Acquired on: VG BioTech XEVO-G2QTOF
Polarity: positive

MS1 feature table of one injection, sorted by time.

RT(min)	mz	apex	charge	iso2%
13.75	143.958	4.6e2	-	-
13.76	136.952	3.8e2	-	-
13.76	139.964	4.6e2	-	-
13.76	154.988	3.8e2	-	-
13.77	145.932	4.4e2	-	-
13.77	154.992	4.7e2	-	-
13.78	142.960	3.4e2	-	-
13.78	187.966	3.4e2	-	-
13.79	118.943	8.9e2	-	-
13.79	117.935	4.3e2	-	-
13.79	145.933	3.4e2	-	-
13.80	143.961	4.6e2	-	-
13.80	187.961	3.7e2	-	-
13.80	145.930	5.9e2	-	-
13.82	97.969	4.2e2	-	-
13.82	159.968	6.6e2	-	-
13.83	143.958	5.4e2	1	-
13.83	154.990	4.9e2	-	-
13.84	145.932	4.3e2	-	-
13.84	187.961	3.6e2	-	-
13.84	182.964	4.2e2	-	-
13.85	163.943	6.5e2	-	-
13.85	146.936	4.5e2	-	-
13.86	97.969	4.5e2	-	-
13.86	187.963	4.4e2	-	-
13.87	117.935	4.2e2	-	-
13.87	136.951	3.4e2	-	-
13.88	145.952	3.5e2	-	-
13.88	139.964	4.0e2	-	-
13.89	184.984	3.6e2	-	-
13.90	186.982	3.4e2	-	-
13.90	184.987	4.3e2	-	-
13.91	146.937	3.6e2	-	-
13.92	143.959	5.2e2	-	-
13.92	161.969	3.5e2	-	-
13.92	117.934	4.5e2	-	-
13.93	142.961	3.7e2	-	-
13.94	184.986	4.8e2	-	-
13.94	159.973	4.2e2	-	-
13.94	159.965	4.0e2	1	35
13.95	143.962	3.8e2	-	-
13.95	163.940	1.0e3	-	-
13.95	169.978	4.0e2	-	-
13.96	154.992	3.4e2	-	-
13.97	145.930	5.9e2	-	-
13.97	159.970	6.1e2	-	-
13.98	139.963	3.7e2	-	-
13.98	136.953	3.4e2	-	-
13.98	118.946	5.5e2	-	-
13.99	118.943	7.8e2	-	-
14.01	142.960	3.6e2	-	-
14.01	159.967	5.9e2	-	-
14.05	145.929	3.8e2	-	-
14.05	97.969	3.5e2	-	-
14.07	145.958	3.4e2	-	-
14.07	169.978	3.7e2	-	-
14.07	136.953	3.6e2	-	-
14.09	159.966	4.6e2	-	-
14.09	107.949	3.7e2	-	-
14.10	145.930	4.6e2	-	-
14.11	184.985	4.2e2	-	-
14.11	159.969	5.8e2	-	-
14.12	199.990	3.4e2	-	-
14.13	117.935	5.0e2	-	-
14.14	184.988	3.4e2	-	-
14.14	142.958	3.5e2	-	-
14.16	159.968	6.0e2	-	-
14.16	139.963	3.8e2	-	-
14.17	107.952	3.8e2	-	-
14.17	113.965	7.0e2	-	-
14.18	163.940	9.8e2	-	-
14.18	184.987	3.9e2	-	-
14.19	143.956	4.6e2	-	-
14.21	169.978	3.6e2	-	-
14.21	154.991	4.3e2	-	-
14.21	145.931	4.8e2	-	-
14.21	184.987	3.4e2	-	-
14.23	184.985	4.6e2	-	-
14.26	145.930	4.8e2	-	-
14.27	159.967	4.6e2	-	-
14.27	182.991	4.3e2	-	-
14.29	117.936	5.8e2	-	-
14.30	169.978	4.0e2	-	-
14.32	117.935	3.7e2	-	-
14.32	159.968	5.8e2	-	-
14.35	143.959	5.7e2	-	-
14.36	182.986	9.9e2	1	27
14.38	118.943	6.8e2	-	-
14.38	184.986	3.9e2	1	-
14.38	154.990	3.7e2	-	-
14.39	130.964	4.3e2	-	-
14.43	163.940	8.4e2	-	-
14.47	163.940	5.9e2	-	-
14.49	163.942	6.2e2	-	-
14.49	143.959	6.6e2	-	-
14.50	97.969	3.6e2	-	-
14.51	159.967	5.0e2	-	-
14.51	184.985	3.9e2	-	-
14.52	182.985	9.7e2	-	-
14.53	145.930	4.4e2	-	-
